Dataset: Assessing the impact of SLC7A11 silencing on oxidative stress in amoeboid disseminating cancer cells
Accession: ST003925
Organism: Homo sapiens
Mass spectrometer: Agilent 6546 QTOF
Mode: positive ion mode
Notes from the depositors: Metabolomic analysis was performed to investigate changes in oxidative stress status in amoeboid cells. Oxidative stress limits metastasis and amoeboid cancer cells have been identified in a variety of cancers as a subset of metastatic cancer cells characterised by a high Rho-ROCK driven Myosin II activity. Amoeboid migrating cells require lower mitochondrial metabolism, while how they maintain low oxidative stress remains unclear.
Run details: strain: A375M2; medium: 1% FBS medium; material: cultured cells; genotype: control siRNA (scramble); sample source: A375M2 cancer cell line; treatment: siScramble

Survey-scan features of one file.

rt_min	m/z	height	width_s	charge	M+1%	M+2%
19.73	451.227	1.2e4	15	1	28	-
19.73	558.270	6.3e3	4	-	-	-
19.73	499.221	5.7e3	6	-	-	-
19.75	679.330	8.6e3	7	1	70	-
19.75	753.494	7.0e3	6	-	-	-
19.75	723.295	6.6e3	5	-	-	-
19.75	752.512	5.4e3	4	-	-	-
19.77	1057.526	2.3e4	5	1	66	28
19.77	1041.530	1.3e4	5	1	67	-
19.77	757.466	1.2e4	6	1	66	-
19.77	701.313	1.0e4	6	-	-	-
19.77	518.319	1.0e4	15	1	36	-
19.77	445.126	8.7e3	5	-	-	-
19.77	543.101	6.5e3	4	-	-	-
19.77	105.033	6.1e3	7	-	-	-
19.78	530.421	8.9e3	4	-	-	-
19.78	452.517	5.1e3	4	-	-	-
19.78	502.287	4.6e3	9	-	-	-
19.80	399.236	1.9e4	6	-	-	-
19.80	437.191	1.8e4	6	1	23	-
19.80	416.262	1.3e4	6	-	-	-
19.80	458.284	1.0e4	6	-	-	-
19.80	709.469	9.1e3	7	1	46	-
19.80	876.572	5.4e3	11	-	-	-
19.82	497.212	2.5e4	6	1	29	-
19.82	713.441	1.7e4	6	1	38	-
19.82	262.142	9.3e3	6	-	-	-
19.82	590.428	5.5e3	11	-	-	-
19.82	708.485	5.4e3	6	-	-	-
19.82	709.488	5.0e3	5	-	-	-
19.82	887.389	4.7e3	10	1	62	-
19.82	650.444	4.6e3	9	-	-	-
19.83	526.273	1.6e4	6	1	30	-
19.83	512.283	1.6e4	6	1	29	-
19.83	225.111	1.5e4	6	-	-	-
19.83	955.426	1.3e4	4	1	57	-
19.83	467.225	1.2e4	5	-	-	-
19.83	565.295	9.0e3	6	-	-	-
19.83	557.192	6.1e3	5	-	-	-
19.83	527.273	5.4e3	7	-	-	-
19.85	1099.556	5.8e3	5	-	-	-
19.85	552.302	5.7e3	8	-	-	-
19.85	281.221	4.7e3	5	-	-	-
19.85	530.321	4.7e3	5	-	-	-
19.87	669.415	2.3e4	5	-	-	-
19.87	565.229	1.4e4	9	-	-	-
19.87	665.442	1.1e4	6	1	39	-
19.88	293.173	2.2e4	5	-	-	-
19.88	519.411	1.7e4	5	-	-	-
19.88	480.402	8.3e3	5	-	-	-
19.88	664.459	8.1e3	6	-	-	-
19.90	593.289	1.8e4	6	1	34	-
19.92	625.389	2.5e4	5	1	40	-
